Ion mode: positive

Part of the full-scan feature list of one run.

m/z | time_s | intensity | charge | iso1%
555.411 | 1038 | 1.5e1 | - | -
265.951 | 1038 | 8.5e1 | - | -
273.156 | 1038 | 5.3e1 | - | -
716.616 | 1038 | 5.0e1 | - | -
399.290 | 1038 | 4.7e1 | - | -
712.620 | 1038 | 3.7e1 | - | -
726.615 | 1038 | 3.5e1 | - | -
557.433 | 1038 | 2.8e1 | - | -
355.260 | 1038 | 1.9e1 | - | -
603.510 | 1039 | 6.1e1 | - | -
639.602 | 1039 | 4.3e1 | - | -
532.437 | 1039 | 4.0e1 | - | -
508.454 | 1039 | 3.9e1 | - | -
469.895 | 1039 | 3.8e1 | - | -
623.371 | 1039 | 3.4e1 | - | -
566.840 | 1039 | 3.0e1 | - | -
681.666 | 1039 | 2.6e1 | - | -
503.398 | 1039 | 1.6e1 | - | -
589.497 | 1039 | 6.5e1 | - | -
628.527 | 1039 | 5.6e1 | - | -
625.570 | 1039 | 5.2e1 | - | -
718.647 | 1039 | 5.1e1 | - | -
758.658 | 1039 | 3.4e1 | - | -
528.507 | 1039 | 3.3e1 | - | -
687.459 | 1039 | 2.7e1 | - | -
621.559 | 1040 | 7.5e1 | - | -
631.537 | 1040 | 7.0e1 | - | -
629.524 | 1040 | 4.9e1 | - | -
362.906 | 1040 | 3.5e1 | - | -
513.488 | 1040 | 1.7e1 | - | -
767.663 | 1040 | 1.7e1 | - | -
550.491 | 1040 | 8.0e1 | - | -
560.463 | 1040 | 5.6e1 | - | -
512.477 | 1040 | 4.5e1 | - | -
510.461 | 1040 | 4.5e1 | - | -
563.477 | 1040 | 4.5e1 | - | -
728.617 | 1040 | 3.8e1 | - | -
711.597 | 1040 | 3.4e1 | - | -
545.444 | 1040 | 3.0e1 | - | -
633.553 | 1041 | 6.9e1 | - | -
548.473 | 1041 | 6.2e1 | - | -
659.561 | 1041 | 5.7e1 | - | -
655.560 | 1041 | 5.5e1 | - | -
723.646 | 1041 | 4.3e1 | - | -
520.437 | 1041 | 4.2e1 | - | -
549.470 | 1041 | 4.0e1 | - | -
518.428 | 1041 | 3.3e1 | - | -
523.464 | 1041 | 3.3e1 | - | -
602.514 | 1041 | 8.1e1 | - | -
663.597 | 1041 | 6.9e1 | - | -
686.587 | 1041 | 5.6e1 | - | -
537.475 | 1041 | 3.8e1 | - | -
547.460 | 1041 | 3.3e1 | - | -
538.495 | 1042 | 7.5e1 | - | -
623.568 | 1042 | 6.9e1 | - | -
672.578 | 1042 | 6.7e1 | - | -
647.569 | 1042 | 6.5e1 | - | -
670.563 | 1042 | 4.8e1 | - | -
521.439 | 1042 | 3.3e1 | - | -
635.574 | 1042 | 8.1e1 | - | -
609.547 | 1042 | 7.3e1 | - | -
631.523 | 1042 | 6.6e1 | - | -
565.506 | 1042 | 4.7e1 | - | -
455.281 | 1042 | 3.1e1 | - | -
757.631 | 1042 | 2.3e1 | - | -
605.535 | 1043 | 7.3e1 | - | -
642.532 | 1043 | 5.9e1 | - | -
569.529 | 1043 | 4.3e1 | - | -
520.445 | 1043 | 3.8e1 | - | -
441.274 | 1043 | 8.6e1 | - | -
352.338 | 1043 | 8.0e1 | - | -
619.540 | 1043 | 6.9e1 | - | -
656.546 | 1043 | 6.2e1 | - | -
651.604 | 1043 | 5.4e1 | - | -
615.503 | 1043 | 4.9e1 | - | -
673.566 | 1043 | 4.9e1 | - | -
641.531 | 1043 | 4.6e1 | - | -
643.539 | 1043 | 4.5e1 | - | -
546.456 | 1043 | 4.1e1 | - | -
746.663 | 1043 | 3.6e1 | - | -
496.448 | 1043 | 3.4e1 | - | -
758.631 | 1043 | 3.3e1 | - | -
146.984 | 1043 | 3.0e1 | - | -
713.613 | 1043 | 2.9e1 | - | -
544.446 | 1043 | 2.2e1 | - | -
763.666 | 1043 | 2.2e1 | - | -
478.392 | 1043 | 2.1e1 | - | -
604.522 | 1044 | 8.6e1 | - | -
576.495 | 1044 | 8.2e1 | - | -
562.479 | 1044 | 6.4e1 | - | -
694.624 | 1044 | 6.1e1 | - | -
611.587 | 1044 | 4.3e1 | - | -
752.635 | 1044 | 3.4e1 | - | -
605.858 | 1044 | 2.8e1 | - | -
511.467 | 1044 | 2.5e1 | - | -
543.422 | 1044 | 2.0e1 | - | -
265.951 | 1044 | 8.6e1 | - | -
684.587 | 1044 | 6.3e1 | - | -
701.614 | 1044 | 4.5e1 | - | -
506.426 | 1044 | 3.7e1 | - | -
